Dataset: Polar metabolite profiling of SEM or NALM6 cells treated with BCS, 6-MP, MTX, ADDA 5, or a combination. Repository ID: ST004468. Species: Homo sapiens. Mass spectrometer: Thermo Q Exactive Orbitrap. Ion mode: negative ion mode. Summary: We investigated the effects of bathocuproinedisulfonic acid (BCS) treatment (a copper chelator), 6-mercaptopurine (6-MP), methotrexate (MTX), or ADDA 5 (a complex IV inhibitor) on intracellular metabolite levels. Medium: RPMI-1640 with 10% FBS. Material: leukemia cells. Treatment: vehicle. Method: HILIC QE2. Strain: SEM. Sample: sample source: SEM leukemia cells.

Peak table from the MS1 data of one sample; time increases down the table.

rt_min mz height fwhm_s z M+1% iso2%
6.73 204.013 1.7e5 23 - - -
6.73 213.079 1.4e5 12 - - -
6.73 116.984 1.4e5 19 - - -
6.75 99.009 1.9e6 6 - - -
6.75 170.011 1.9e5 9 - - -
6.75 219.176 1.7e5 18 - - -
6.75 80.780 1.7e5 6 - - -
6.75 363.017 1.6e5 14 - - -
6.77 187.023 1.3e6 47 1 13 -
6.77 246.018 6.3e5 42 - - -
6.77 780.952 6.3e5 37 1 48 -
6.77 247.011 3.2e5 27 - - -
6.77 275.001 2.7e5 21 - - -
6.77 834.904 2.3e5 38 - - -
6.77 203.018 2.0e5 34 - - -
6.77 744.989 1.8e5 23 - - -
6.77 798.944 1.4e5 10 - - -
6.79 394.751 2.7e5 16 - - -
6.80 153.993 2.8e5 9 - - -
6.80 218.029 1.9e5 31 - - -
6.80 248.003 1.9e5 30 - - -
6.80 101.061 1.5e5 28 - - -
6.80 154.997 1.4e5 15 - - -
6.80 114.021 1.4e5 28 - - -
6.82 108.005 3.2e5 10 - - -
6.82 553.004 2.8e5 27 1 27 -
6.82 782.950 1.8e5 16 - - -
6.82 200.999 1.5e5 40 - - -
6.85 729.998 1.9e5 29 - - -
6.85 80.780 1.8e5 7 - - -
6.85 289.038 1.6e5 23 - - -
6.87 332.063 3.1e5 3 - - -
6.87 277.944 1.5e5 3 - - -
6.89 394.923 1.4e5 12 - - -
6.92 213.982 2.6e5 44 - - -
6.92 284.268 2.1e5 10 - - -
6.92 87.045 1.4e5 34 - - -
6.95 802.933 1.9e5 26 - - -
6.95 748.980 1.6e5 24 - - -
6.95 577.004 1.5e5 15 - - -
